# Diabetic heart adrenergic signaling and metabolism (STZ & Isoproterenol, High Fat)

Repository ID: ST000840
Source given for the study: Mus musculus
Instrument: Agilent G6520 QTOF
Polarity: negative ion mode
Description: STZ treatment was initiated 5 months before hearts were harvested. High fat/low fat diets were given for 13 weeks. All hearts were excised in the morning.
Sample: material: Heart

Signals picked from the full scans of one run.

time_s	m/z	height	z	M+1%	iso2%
560	450.816	1.5e3	-	-	-
560	394.853	9.5e2	-	-	-
560	564.792	7.2e2	-	-	-
561	255.029	9.5e2	-	-	-
563	249.040	1.3e3	-	-	-
563	452.812	1.0e3	-	-	-
563	498.820	8.6e2	-	-	-
563	272.996	8.5e2	-	-	-
564	468.782	1.4e3	-	-	-
564	138.944	1.3e3	-	-	-
564	230.922	8.6e2	-	-	-
565	404.807	1.3e3	-	-	-
565	406.159	1.2e3	-	-	-
565	248.970	1.1e3	-	-	-
565	518.780	8.0e2	-	-	-
565	174.062	7.1e2	-	-	-
566	204.971	1.7e3	-	-	-
566	289.065	1.5e3	-	-	-
567	420.777	1.1e3	-	-	-
567	118.974	9.7e2	-	-	-
567	204.915	8.7e2	-	-	-
568	402.811	1.6e3	-	-	-
568	959.974	1.6e3	-	-	-
568	506.833	7.7e2	-	-	-
568	209.070	7.4e2	-	-	-
569	152.940	1.3e3	-	-	-
570	422.773	1.2e3	-	-	-
570	189.944	7.7e2	-	-	-
570	157.124	7.0e2	-	-	-
571	412.819	1.6e3	-	-	-
571	508.776	8.5e2	-	-	-
571	134.973	1.1e3	-	-	-
571	265.026	8.6e2	-	-	-
571	440.861	7.3e2	-	-	-
573	246.978	1.3e3	-	-	-
573	193.056	8.7e2	-	-	-
573	270.944	8.5e2	-	-	-
574	444.135	8.5e2	-	-	-
574	574.745	7.0e2	-	-	-
575	407.158	7.1e2	-	-	-
575	985.000	7.0e2	-	-	-
576	194.925	1.3e3	-	-	-
576	354.860	1.3e3	-	-	-
576	345.096	9.6e2	-	-	-
576	257.046	9.6e2	-	-	-
576	94.981	7.9e2	-	-	-
576	161.012	7.5e2	-	-	-
577	362.817	1.8e3	-	-	-
577	272.998	8.0e2	-	-	-
578	274.055	1.1e3	-	-	-
579	255.031	8.2e2	-	-	-
580	222.931	8.5e2	-	-	-
580	142.021	8.4e2	-	-	-
580	638.213	7.5e2	-	-	-
581	346.848	1.8e3	-	-	-
581	289.063	1.5e3	-	-	-
581	140.935	1.2e3	-	-	-
581	470.778	1.1e3	-	-	-
581	510.771	7.0e2	-	-	-
581	173.959	6.9e2	-	-	-
583	406.161	9.2e2	-	-	-
584	249.039	1.7e3	-	-	-
584	366.810	7.1e2	-	-	-
586	354.856	1.1e3	-	-	-
586	270.940	8.8e2	-	-	-
586	255.029	8.1e2	-	-	-
587	298.843	1.3e3	-	-	-
588	248.973	1.3e3	-	-	-
588	516.788	1.2e3	-	-	-
588	258.920	7.4e2	-	-	-
589	364.814	1.7e3	-	-	-
589	181.006	1.5e3	-	-	-
589	991.952	9.9e2	-	-	-
591	516.783	8.1e2	-	-	-
592	204.973	1.3e3	-	-	-
592	345.095	1.0e3	-	-	-
593	462.768	9.0e2	-	-	-
594	136.933	9.2e2	-	-	-
594	265.030	7.0e2	-	-	-
595	465.138	7.5e2	-	-	-
596	177.041	9.4e2	-	-	-
596	406.159	9.0e2	-	-	-
597	260.847	1.5e3	-	-	-
597	314.812	1.2e3	-	-	-
598	276.049	7.1e2	-	-	-
599	263.009	7.5e2	-	-	-
600	132.918	1.2e3	-	-	-
600	316.809	1.2e3	-	-	-
600	154.880	9.3e2	-	-	-
600	414.764	8.9e2	-	-	-
600	480.731	7.7e2	-	-	-
601	195.811	1.7e3	-	-	-
601	160.843	1.5e3	-	-	-
601	316.807	1.5e3	-	-	-
601	136.935	1.2e3	-	-	-
602	162.840	1.3e3	-	-	-
602	258.917	1.2e3	-	-	-
602	326.760	7.2e2	-	-	-
603	270.799	1.5e3	-	-	-
603	266.804	1.5e3	-	-	-
603	248.839	1.3e3	-	-	-
603	135.896	1.3e3	-	-	-
603	199.806	1.3e3	-	-	-
603	210.932	1.0e3	-	-	-
604	252.833	9.5e2	-	-	-
604	132.870	7.3e2	-	-	-
605	234.999	6.9e2	-	-	-
608	298.840	1.1e3	-	-	-
609	233.043	1.5e3	-	-	-
611	162.961	1.5e3	-	-	-
611	288.893	1.2e3	-	-	-
612	177.038	1.1e3	-	-	-
612	346.848	1.0e3	-	-	-
612	412.817	7.2e2	-	-	-
612	599.239	6.9e2	1	56	-
614	181.006	1.4e3	-	-	-
614	289.062	1.3e3	-	-	-
616	177.041	1.3e3	-	-	-
616	458.823	7.6e2	-	-	-
617	392.856	1.1e3	-	-	-
618	222.934	7.2e2	-	-	-
619	334.897	1.2e3	-	-	-
620	138.943	9.1e2	-	-	-
620	354.858	7.8e2	-	-	-
621	118.971	9.2e2	-	-	-
621	938.006	8.5e2	-	-	-
621	458.827	7.5e2	-	-	-
622	248.972	1.2e3	-	-	-
622	400.870	8.7e2	-	-	-
624	285.101	1.2e3	-	-	-
624	248.047	8.3e2	-	-	-
625	204.914	9.9e2	-	-	-
626	198.962	1.6e3	-	-	-
626	208.937	1.1e3	-	-	-
626	270.942	7.1e2	-	-	-
627	116.929	8.6e2	-	-	-
628	136.935	1.1e3	-	-	-
628	296.846	7.9e2	-	-	-
629	329.095	7.8e2	-	-	-
630	637.207	1.0e3	1	55	-
630	275.106	9.2e2	-	-	-
630	334.900	7.9e2	-	-	-
631	248.897	1.8e3	-	-	-
631	137.035	8.6e2	-	-	-
631	354.860	7.5e2	-	-	-
632	276.050	7.7e2	-	-	-
633	134.974	1.2e3	-	-	-
633	400.866	8.3e2	-	-	-
635	174.058	8.5e2	-	-	-
635	470.252	7.0e2	-	-	-
636	194.913	1.5e3	-	-	-
637	156.959	9.0e2	-	-	-
638	331.267	1.2e3	-	-	-
639	276.052	8.7e2	-	-	-
639	465.142	6.9e2	-	-	-
643	495.047	1.7e3	1	22	44
644	204.969	7.1e2	-	-	-
644	257.048	7.0e2	-	-	-
645	120.038	7.9e2	-	-	-
645	326.032	7.8e2	-	-	-
646	233.001	1.7e3	-	-	-
646	327.027	1.2e3	-	-	-
646	406.162	8.0e2	-	-	-
647	152.940	8.9e2	-	-	-
647	192.071	8.1e2	-	-	-
647	263.006	7.2e2	-	-	-
650	248.973	1.0e3	-	-	-
650	204.971	7.8e2	-	-	-
651	136.935	1.3e3	-	-	-
651	503.275	8.1e2	-	-	-
652	194.912	1.7e3	-	-	-
653	339.039	9.3e2	-	-	-
653	711.943	7.9e2	-	-	-
655	317.098	6.9e2	-	-	-
657	233.046	1.4e3	-	-	-
657	192.069	9.1e2	-	-	-
657	173.958	7.9e2	-	-	-
659	636.210	9.7e2	-	-	-
659	984.996	7.7e2	-	-	-
661	286.903	1.7e3	-	-	-
662	233.042	1.2e3	-	-	-
663	248.898	7.5e2	-	-	-
664	94.980	7.0e2	-	-	-
666	253.021	6.9e2	-	-	-
666	415.179	6.9e2	-	-	-
667	193.053	8.5e2	-	-	-
667	489.285	8.4e2	-	-	-
668	501.266	7.1e2	-	-	-
669	288.904	6.9e2	-	-	-
670	289.066	9.5e2	-	-	-
670	447.272	8.3e2	-	-	-
670	263.007	7.2e2	-	-	-
671	326.033	7.8e2	-	-	-
672	331.270	1.1e3	-	-	-
673	503.274	9.8e2	-	-	-
673	529.289	9.3e2	-	-	-
673	691.977	8.6e2	-	-	-
673	156.953	8.0e2	-	-	-
673	521.113	7.6e2	-	-	-
674	317.093	8.9e2	-	-	-
